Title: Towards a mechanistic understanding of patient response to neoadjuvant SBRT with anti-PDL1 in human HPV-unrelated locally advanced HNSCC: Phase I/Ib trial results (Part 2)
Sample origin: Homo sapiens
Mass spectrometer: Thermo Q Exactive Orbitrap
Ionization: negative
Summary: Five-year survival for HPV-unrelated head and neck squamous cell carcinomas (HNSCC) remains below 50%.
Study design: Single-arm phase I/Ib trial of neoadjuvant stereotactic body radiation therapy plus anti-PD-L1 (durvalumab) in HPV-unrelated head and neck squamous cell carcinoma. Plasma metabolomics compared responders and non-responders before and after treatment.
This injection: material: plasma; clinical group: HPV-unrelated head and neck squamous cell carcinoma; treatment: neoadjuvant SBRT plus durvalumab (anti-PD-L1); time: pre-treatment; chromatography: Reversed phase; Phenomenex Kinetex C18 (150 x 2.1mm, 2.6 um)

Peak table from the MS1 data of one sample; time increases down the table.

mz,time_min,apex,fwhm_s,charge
345.015,0.77,7.1e4,3,-
332.922,0.77,5.6e4,4,-
384.935,0.77,4.6e4,3,-
413.003,0.77,4.1e4,3,-
532.946,0.77,3.2e4,2,-
428.976,0.77,3.2e4,2,-
480.990,0.77,3.2e4,3,-
518.931,0.77,3.2e4,2,-
360.989,0.77,3.1e4,3,-
400.909,0.77,2.6e4,2,-
614.949,0.77,2.1e4,3,-
550.878,0.77,2.0e4,2,-
478.974,0.77,1.8e4,2,-
616.907,0.77,1.7e4,2,-
534.925,0.77,1.7e4,2,-
172.940,0.77,1.7e4,2,-
404.896,0.77,1.4e4,2,-
316.984,0.77,1.5e5,3,-
248.997,0.77,1.4e5,2,-
331.000,0.77,1.3e5,4,-
346.974,0.77,6.8e4,3,-
384.972,0.77,5.9e4,2,-
398.987,0.77,5.5e4,3,-
414.961,0.77,4.6e4,2,-
450.944,0.77,4.1e4,3,-
396.972,0.77,3.9e4,3,-
466.917,0.77,3.8e4,2,-
464.959,0.77,3.5e4,2,-
548.920,0.77,3.3e4,2,-
534.904,0.77,3.2e4,2,-
466.974,0.77,2.9e4,2,-
480.933,0.77,2.6e4,3,-
336.930,0.77,2.5e4,6,-
452.959,0.77,2.3e4,2,-
412.946,0.77,2.2e4,2,-
240.929,0.77,2.1e4,2,-
482.948,0.77,2.0e4,2,-
430.935,0.77,1.8e4,2,-
588.876,0.77,1.8e4,2,-
160.060,0.77,1.4e4,4,-
234.981,0.78,1.6e5,3,-
91.029,0.78,1.4e5,3,-
332.958,0.78,7.4e4,3,-
382.956,0.78,6.5e4,3,-
170.943,0.78,5.8e4,5,-
370.956,0.78,5.5e4,3,-
250.955,0.78,5.1e4,3,-
400.945,0.78,5.0e4,3,-
436.928,0.78,4.8e4,3,-
386.930,0.78,4.6e4,3,-
171.001,0.78,4.1e4,6,-
264.971,0.78,4.0e4,3,-
306.919,0.78,3.9e4,4,-
398.930,0.78,3.8e4,3,-
196.946,0.78,3.4e4,5,-
504.915,0.78,2.8e4,2,-
130.956,0.78,2.6e4,3,-
328.984,0.78,2.4e4,3,-
196.983,0.78,2.3e4,3,-
308.915,0.78,2.2e4,3,-
358.911,0.78,2.2e4,3,-
348.932,0.78,2.2e4,2,-
468.932,0.78,2.1e4,2,-
536.863,0.78,2.1e4,2,-
438.944,0.78,2.0e4,2,-
352.904,0.78,1.9e4,4,-
402.904,0.78,1.8e4,2,-
482.891,0.78,1.5e4,2,-
496.906,0.78,1.5e4,2,-
172.985,0.78,1.4e4,2,-
220.965,0.79,1.8e5,3,-
302.969,0.79,1.7e5,3,-
288.953,0.79,1.3e5,3,-
354.925,0.79,9.2e4,3,-
128.979,0.79,8.8e4,3,-
254.926,0.79,8.7e4,4,-
368.940,0.79,8.4e4,3,-
318.942,0.79,7.6e4,3,-
384.914,0.79,6.7e4,2,-
304.927,0.79,6.5e4,3,-
246.981,0.79,6.2e4,3,-
370.899,0.79,5.9e4,3,-
314.969,0.79,5.4e4,3,-
236.939,0.79,5.3e4,3,-
356.940,0.79,4.8e4,2,-
278.924,0.79,4.8e4,2,-
438.886,0.79,4.4e4,2,-
452.902,0.79,4.3e4,3,-
142.995,0.79,4.2e4,5,-
229.019,0.79,4.1e4,2,-
118.929,0.79,4.1e4,4,-
330.943,0.79,4.0e4,3,-
322.914,0.79,3.9e4,3,-
262.955,0.79,3.6e4,3,-
210.936,0.79,3.6e4,3,-
422.912,0.79,3.5e4,2,-
292.940,0.79,3.4e4,3,-
372.914,0.79,3.3e4,3,-
520.889,0.79,2.9e4,3,-
492.894,0.79,2.6e4,2,-
